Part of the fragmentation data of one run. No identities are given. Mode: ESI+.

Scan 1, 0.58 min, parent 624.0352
(393.9710) 35 / (413.9752) 21 / (415.9718) 24 / (455.9882) 24 / (475.9915) 35 / (477.9883) 55 / (540.0053) 135 / (558.0146) 47 / (622.0291) 1000 / (624.0377) 34

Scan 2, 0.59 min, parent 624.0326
(393.9680) 28 / (415.9688) 26 / (455.9866) 26 / (475.9921) 40 / (477.9888) 61 / (540.0058) 139 / (541.0110) 26 / (558.0133) 42 / (622.0291) 1000 / (624.0275) 27

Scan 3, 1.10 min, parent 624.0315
(393.9686) 30 / (413.9745) 26 / (415.9722) 30 / (416.9655) 21 / (455.9874) 32 / (475.9936) 30 / (477.9874) 48 / (540.0061) 154 / (558.0142) 60 / (622.0280) 1000 / (624.0328) 24

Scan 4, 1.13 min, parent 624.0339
(351.9610) 23 / (393.9697) 50 / (413.9741) 34 / (415.9742) 20 / (455.9880) 48 / (475.9914) 53 / (477.9875) 64 / (540.0043) 141 / (558.0156) 50 / (622.0289) 1000 / (624.0345) 33

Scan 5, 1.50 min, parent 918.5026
(138.0551) 100 / (140.1117) 95 / (169.9727) 83 / (180.1357) 95 / (226.0882) 85 / (622.0164) 125 / (625.3184) 85 / (647.1124) 106 / (717.3724) 81 / (738.4589) 81 / (745.1666) 85 / (894.4318) 89 / (901.5856) 92 / (918.4969) 1000

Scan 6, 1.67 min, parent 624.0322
(331.9526) 21 / (393.9708) 34 / (413.9771) 33 / (415.9717) 27 / (457.9825) 21 / (475.9931) 43 / (477.9875) 63 / (540.0065) 144 / (541.0095) 24 / (558.0150) 40 / (622.0295) 1000 / (624.0344) 32

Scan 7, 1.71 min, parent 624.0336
(331.9553) 26 / (393.9698) 48 / (413.9753) 29 / (415.9731) 21 / (455.9882) 31 / (475.9918) 31 / (477.9889) 61 / (540.0064) 153 / (541.0059) 21 / (558.0156) 55 / (622.0297) 1000 / (624.0330) 27

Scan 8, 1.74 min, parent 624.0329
(331.9532) 26 / (351.9594) 22 / (393.9689) 39 / (413.9728) 27 / (415.9723) 26 / (455.9866) 25 / (475.9940) 53 / (477.9889) 64 / (540.0048) 151 / (541.0080) 30 / (558.0153) 69 / (622.0297) 1000 / (624.0317) 32

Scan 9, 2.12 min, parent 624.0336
(289.9405) 21 / (393.9710) 36 / (413.9748) 22 / (415.9732) 41 / (455.9866) 31 / (475.9921) 46 / (477.9878) 70 / (540.0042) 175 / (541.0023) 25 / (558.0174) 54 / (622.0289) 1000 / (624.0352) 28

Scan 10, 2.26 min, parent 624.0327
(125.9910) 21 / (287.9489) 20 / (393.9713) 44 / (413.9798) 20 / (415.9727) 25 / (455.9865) 24 / (457.9851) 21 / (475.9972) 40 / (477.9882) 52 / (540.0040) 199 / (558.0189) 39 / (622.0308) 1000 / (624.0288) 30

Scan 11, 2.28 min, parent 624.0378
(331.9508) 26 / (333.9449) 21 / (393.9699) 49 / (413.9758) 33 / (415.9715) 43 / (455.9883) 31 / (475.9909) 54 / (477.9883) 68 / (540.0071) 150 / (541.0102) 22 / (558.0148) 66 / (622.0303) 1000 / (624.0325) 43

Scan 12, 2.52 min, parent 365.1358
(135.0863) 111 / (140.0473) 113 / (159.0792) 103 / (163.0270) 104 / (175.0688) 108 / (203.0773) 111 / (209.0909) 126 / (211.0364) 106 / (223.0956) 136 / (223.1269) 109 / (243.1090) 128 / (309.1138) 154 / (327.1438) 123 / (365.1330) 1000

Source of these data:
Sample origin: Homo sapiens
MS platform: maXis
Study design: MS/MS data were collected from human stool samples in a time course study.
Material: stool
Method: maXis instrument, MS/MS
Project: Human Stool Study from Human Stool
